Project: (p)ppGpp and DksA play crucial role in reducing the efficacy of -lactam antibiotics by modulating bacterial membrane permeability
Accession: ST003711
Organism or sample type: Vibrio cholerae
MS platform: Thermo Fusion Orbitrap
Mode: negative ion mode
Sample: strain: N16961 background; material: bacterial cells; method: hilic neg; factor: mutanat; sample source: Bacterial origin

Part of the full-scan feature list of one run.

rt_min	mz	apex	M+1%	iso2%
19.77	534.848	5.0e3	-	-
19.80	459.327	1.8e4	36	-
19.83	116.972	4.7e4	-	-
19.83	272.856	2.0e4	-	-
19.83	196.994	1.6e4	-	-
19.83	254.891	9.6e3	-	-
19.83	336.837	8.2e3	-	-
19.83	352.868	6.1e3	-	-
19.83	164.035	5.7e3	-	-
19.83	189.089	5.5e3	-	-
19.86	132.057	8.5e3	-	-
19.86	154.947	7.5e3	-	-
19.89	135.895	9.5e3	-	-
19.89	434.795	5.0e3	-	-
19.92	466.813	1.4e4	-	-
19.92	646.794	5.4e3	-	-
19.92	470.790	4.9e3	-	-
19.95	350.870	1.7e4	-	-
19.98	368.836	2.7e4	-	-
19.98	256.882	8.8e3	-	-
19.98	542.743	8.1e3	-	-
19.98	524.771	7.8e3	-	-
19.98	514.819	4.8e3	-	-
20.00	566.770	6.4e3	-	-
20.00	522.779	6.3e3	-	-
20.00	640.720	5.9e3	-	-
20.03	346.846	7.2e3	-	-
20.03	492.772	5.6e3	-	-
20.03	530.792	5.4e3	-	-
20.06	310.851	1.6e4	-	-
20.09	270.859	4.2e4	-	-
20.09	296.882	2.3e4	-	-
20.09	372.813	1.0e4	-	-
20.09	372.831	5.4e3	-	-
20.09	606.722	5.0e3	-	-
20.12	98.967	5.5e4	-	-
20.12	252.893	3.3e4	-	-
20.12	236.919	2.0e4	-	-
20.12	159.965	1.9e4	-	-
20.12	468.810	1.1e4	-	-
20.12	142.996	7.9e3	-	-
20.12	490.774	6.7e3	-	-
20.12	566.704	6.6e3	-	-
20.15	94.980	1.9e4	-	-
20.15	416.841	6.6e3	-	-
20.18	116.972	4.7e4	-	-
20.18	326.825	2.4e4	-	-
20.18	370.833	1.8e4	-	-
20.18	370.815	1.7e4	-	-
20.18	318.864	1.2e4	-	-
20.18	540.746	8.0e3	-	-
20.18	116.978	6.0e3	-	-
20.21	220.887	1.3e4	-	-
20.21	408.771	1.2e4	-	-
20.21	432.815	1.0e4	-	-
20.21	426.801	8.0e3	-	-
20.21	444.823	6.0e3	-	-
20.21	111.009	5.0e3	-	-
20.24	122.025	3.4e4	-	-
20.24	468.727	6.2e3	-	-
20.24	132.900	5.3e3	-	-
20.24	114.056	4.8e3	-	-
20.27	116.972	4.5e4	-	-
20.27	346.296	9.4e3	-	-
20.27	580.681	6.1e3	-	-
20.30	360.312	5.3e4	16	-
20.30	158.970	5.1e4	-	-
20.30	160.949	2.1e4	-	-
20.30	334.838	2.0e4	-	-
20.30	272.838	1.9e4	-	-
20.30	328.823	1.3e4	-	-
20.30	394.795	6.1e3	-	-
20.30	298.881	6.0e3	-	-
20.30	508.728	5.6e3	-	-
20.30	214.871	5.4e3	-	-
20.33	136.892	2.4e4	-	-
20.33	348.786	8.9e3	-	-
20.33	410.769	8.4e3	-	-
20.33	484.701	7.9e3	-	-
20.33	506.805	6.8e3	-	-
20.33	508.746	6.1e3	-	-
20.33	498.735	5.7e3	-	-
20.33	484.758	5.6e3	-	-
20.33	410.826	5.5e3	-	-
20.33	588.751	5.4e3	-	-
20.33	118.918	5.0e3	-	-
20.36	230.845	1.4e4	-	-
20.36	238.859	1.0e4	-	-
20.36	482.761	7.0e3	-	-
20.36	492.772	5.9e3	-	-
20.39	101.061	5.0e4	-	-
20.39	424.802	1.1e4	-	-
20.39	384.784	1.0e4	-	-
20.39	160.968	5.1e3	-	-
20.42	236.861	3.9e4	-	-
20.42	482.704	7.0e3	-	-
20.42	458.716	6.3e3	-	-
20.42	564.707	5.6e3	-	-
20.45	116.959	1.5e4	-	-
20.45	426.794	9.6e3	-	-
20.45	396.839	7.4e3	-	-
20.45	460.797	6.0e3	-	-
20.45	183.103	5.0e3	-	-
20.48	212.874	1.6e4	-	-
20.48	346.771	1.2e4	-	-
20.48	506.748	9.8e3	-	-
20.48	436.753	8.0e3	-	-
20.48	468.792	7.9e3	-	-
20.48	354.841	5.0e3	-	-
20.48	352.213	4.8e3	-	-
20.51	442.768	1.4e4	-	-
20.51	274.835	1.0e4	-	-
20.51	408.828	9.8e3	-	-
20.54	346.789	2.5e4	-	-
20.54	402.756	1.0e4	-	-
20.54	294.820	8.5e3	-	-
20.54	362.737	6.1e3	-	-
20.54	540.662	4.9e3	-	-
20.57	114.980	5.2e4	-	-
20.57	502.724	8.8e3	-	-
20.57	392.797	8.6e3	-	-
20.57	518.698	7.7e3	-	-
20.57	92.933	6.6e3	-	-
20.60	344.791	2.6e4	-	-
20.60	230.840	2.1e4	-	-
20.60	446.745	7.7e3	-	-
20.60	312.849	7.0e3	-	-
20.60	466.730	6.7e3	-	-
20.62	330.815	1.2e4	-	-
20.62	428.792	9.3e3	-	-
20.62	372.794	6.7e3	-	-
20.62	420.779	6.1e3	-	-
20.62	99.009	6.1e3	-	-
20.62	582.678	5.7e3	-	-
20.62	298.862	5.5e3	-	-
20.62	556.694	5.4e3	-	-
20.62	444.682	5.2e3	-	-
20.65	134.926	4.3e4	-	-
20.65	444.766	1.4e4	-	-
20.65	404.747	9.1e3	-	-
20.65	516.701	7.4e3	-	-
20.65	80.917	6.7e3	-	-
20.65	108.021	6.0e3	-	-
20.65	306.776	6.0e3	-	-
20.65	157.052	5.2e3	-	-
20.65	196.983	5.1e3	-	-
20.68	400.758	1.3e4	-	-
20.68	288.804	8.2e3	-	-
20.68	386.781	8.0e3	-	-
20.68	550.620	5.5e3	-	-
20.71	228.848	3.3e4	-	-
20.71	444.748	6.6e3	-	-
20.71	518.681	6.1e3	-	-
20.71	127.076	5.2e3	-	-
20.71	118.918	4.9e3	-	-
20.74	94.925	2.5e4	-	-
20.74	348.768	1.3e4	-	-
20.74	312.791	1.1e4	-	-
20.74	520.678	6.9e3	-	-
20.74	134.944	6.4e3	-	-
20.74	544.722	6.3e3	-	-
20.74	592.631	6.0e3	-	-
20.74	360.739	5.7e3	-	-
20.77	90.936	2.1e4	-	-
20.77	420.721	1.6e4	-	-
20.80	302.781	1.9e4	-	-
20.80	286.807	1.1e4	-	-
20.80	458.659	5.5e3	-	-
20.80	306.853	5.2e3	-	-
20.83	328.817	1.5e4	-	-
20.83	422.719	1.2e4	-	-
20.83	212.957	8.7e3	-	-
20.83	402.749	7.1e3	-	-
20.83	558.634	5.9e3	-	-
20.86	246.814	4.5e4	-	-
20.86	310.794	1.8e4	-	-
20.86	232.837	1.6e4	-	-
20.86	384.727	8.2e3	-	-
20.86	418.781	6.1e3	-	-
20.86	446.763	5.7e3	-	-
20.89	250.809	9.9e3	-	-
20.89	378.711	9.5e3	-	-
20.92	476.685	6.2e3	-	-
20.92	500.728	4.9e3	-	-
20.95	434.755	6.3e3	-	-
20.95	504.722	5.6e3	-	-
20.98	304.778	1.5e4	-	-
20.98	376.713	9.4e3	-	-
21.01	386.724	5.8e3	-	-
21.01	398.731	5.3e3	-	-
21.04	306.770	1.3e4	-	-
21.04	169.877	1.0e4	-	-
21.04	117.955	8.7e3	-	-
21.04	594.611	5.7e3	-	-
21.04	616.593	5.5e3	-	-
21.07	452.644	6.7e3	-	-
21.07	340.773	6.4e3	-	-
21.07	74.962	6.3e3	-	-
21.07	576.658	5.9e3	-	-
21.07	692.522	5.7e3	-	-
21.07	438.750	5.0e3	-	-
21.07	470.667	4.9e3	-	-
21.10	418.724	1.5e4	-	-
21.10	494.654	1.2e4	-	-
21.10	478.680	9.1e3	-	-
21.10	520.696	6.0e3	-	-
21.13	248.811	3.0e4	-	-
21.13	161.945	1.6e4	-	-
21.13	542.660	6.2e3	-	-
21.13	125.035	5.4e3	-	-
21.16	412.708	1.2e4	-	-
21.16	496.651	9.2e3	-	-
21.16	378.705	6.1e3	-	-
21.16	436.669	5.6e3	-	-
21.19	394.679	1.2e4	-	-
21.19	474.690	6.1e3	-	-
21.22	134.895	4.5e4	-	-
21.22	460.657	7.2e3	-	-
21.22	158.127	6.1e3	-	-
21.25	396.677	1.9e4	-	-
21.27	322.744	3.1e4	-	-
21.27	380.703	1.2e4	-	-
21.27	169.877	1.0e4	-	-
21.27	552.613	9.6e3	-	-
21.27	456.633	9.3e3	-	-
21.27	668.478	6.0e3	-	-
21.30	320.747	2.8e4	-	-
21.30	398.674	1.2e4	-	-
21.30	534.646	5.6e3	-	-
21.30	374.985	5.4e3	-	-
21.33	127.001	3.9e4	-	-
21.33	136.923	1.4e4	-	-
21.33	406.745	6.1e3	-	-
21.33	414.850	5.0e3	-	-
21.36	135.921	6.1e4	-	-
21.36	322.801	9.2e3	-	-
21.36	492.657	6.7e3	-	-
21.36	460.714	6.5e3	-	-
21.36	496.633	6.0e3	-	-
21.36	666.481	5.7e3	-	-
21.36	459.043	5.5e3	-	-
21.36	132.057	5.2e3	-	-
21.39	308.768	7.4e3	-	-
21.39	311.296	5.7e3	-	-
21.39	474.222	5.7e3	-	-
21.39	400.672	5.2e3	-	-
21.42	94.925	4.8e4	-	-
21.42	324.742	1.7e4	-	-
21.42	320.804	7.1e3	-	-
21.42	85.999	5.2e3	-	-
21.45	568.586	7.6e3	-	-
21.45	480.677	7.2e3	-	-
21.45	646.496	5.5e3	-	-
21.45	498.649	5.1e3	-	-
21.48	570.584	9.4e3	-	-
21.51	474.604	8.6e3	-	-
21.51	243.006	6.6e3	-	-
21.51	382.700	6.2e3	-	-
21.51	246.872	5.8e3	-	-
21.51	101.981	5.3e3	-	-
21.51	154.947	5.3e3	-	-
21.54	280.888	8.4e3	-	-
21.54	169.877	7.0e3	-	-
21.54	498.631	6.1e3	-	-
21.54	136.997	5.3e3	-	-
21.54	194.906	4.9e3	-	-
21.57	304.773	1.3e4	-	-
21.57	524.549	7.8e3	-	-
21.57	450.646	5.7e3	-	-
21.57	328.901	5.5e3	-	-
21.63	157.123	4.2e4	-	-
21.63	470.609	1.9e4	-	-
21.63	178.843	5.4e3	-	-
21.63	470.667	5.1e3	-	-
21.63	376.684	5.1e3	-	-
21.63	100.964	4.8e3	-	-
21.69	144.111	6.3e4	-	-
21.69	264.914	5.2e3	-	-
21.72	454.635	1.1e4	-	-
21.72	134.865	7.2e3	-	-
21.72	466.591	7.1e3	-	-
21.72	154.037	5.0e3	-	-
21.75	111.020	4.6e4	-	-
21.75	102.064	5.8e3	-	-
21.75	132.954	5.7e3	-	-
21.75	172.063	5.1e3	-	-
21.78	256.843	8.2e3	-	-
21.78	166.994	5.1e3	-	-
21.81	588.525	5.8e3	-	-
21.81	156.001	5.7e3	-	-
21.81	674.439	5.3e3	-	-
21.84	719.488	1.0e4	-	-
21.84	618.475	6.6e3	-	-
21.84	394.737	6.5e3	-	-
21.84	828.293	6.3e3	-	-
21.84	542.545	5.6e3	-	-
21.84	682.426	5.4e3	-	-
21.84	572.581	5.0e3	-	-
21.84	200.174	4.8e3	-	-
21.87	554.610	7.0e3	-	-
21.87	664.456	5.9e3	-	-
21.87	157.052	5.6e3	-	-
21.87	566.534	5.1e3	-	-
21.90	128.959	4.6e4	-	-
21.90	108.021	8.0e3	-	-
21.90	370.852	5.6e3	-	-
21.92	528.568	8.2e3	-	-
21.92	318.726	7.6e3	-	-
21.92	330.776	5.5e3	-	-
21.95	532.563	5.4e3	-	-
21.95	308.767	5.1e3	-	-
21.98	354.820	6.9e3	-	-
21.98	302.746	5.3e3	-	-
22.04	74.962	6.3e3	-	-
22.07	127.001	6.2e4	-	-
22.07	118.931	5.0e4	-	-
22.07	352.945	6.3e3	-	-
22.10	119.947	3.8e4	-	-
22.16	291.028	6.3e3	-	-
22.16	770.334	5.3e3	-	-
22.19	658.466	6.3e3	-	-
22.19	444.625	5.9e3	-	-
22.22	412.622	5.0e3	-	-
22.28	118.931	5.8e4	-	-
22.28	199.805	4.6e4	-	-
22.28	504.654	6.5e3	-	-
22.28	276.864	5.1e3	-	-
22.28	193.816	4.9e3	-	-
22.31	201.802	1.2e4	-	-
22.31	99.045	5.1e3	-	-
22.34	125.929	5.0e3	-	-
22.37	219.175	5.6e3	-	-
22.37	340.773	5.5e3	-	-
22.37	738.388	4.9e3	-	-
22.40	162.839	5.4e4	-	-
22.40	161.045	4.8e3	-	-
22.43	155.865	5.3e3	-	-
22.43	746.346	5.3e3	-	-
22.43	398.731	4.9e3	-	-
22.46	828.295	5.1e3	-	-
22.55	332.773	5.4e3	-	-
22.55	658.466	5.0e3	-	-
22.58	285.271	5.6e3	-	-
22.58	93.009	5.2e3	-	-
22.58	332.791	4.9e3	-	-
22.66	162.839	5.1e4	-	-
22.66	329.153	5.2e3	-	-
22.66	298.157	5.0e3	-	-
22.66	420.965	4.9e3	-	-
22.72	470.580	5.6e3	-	-
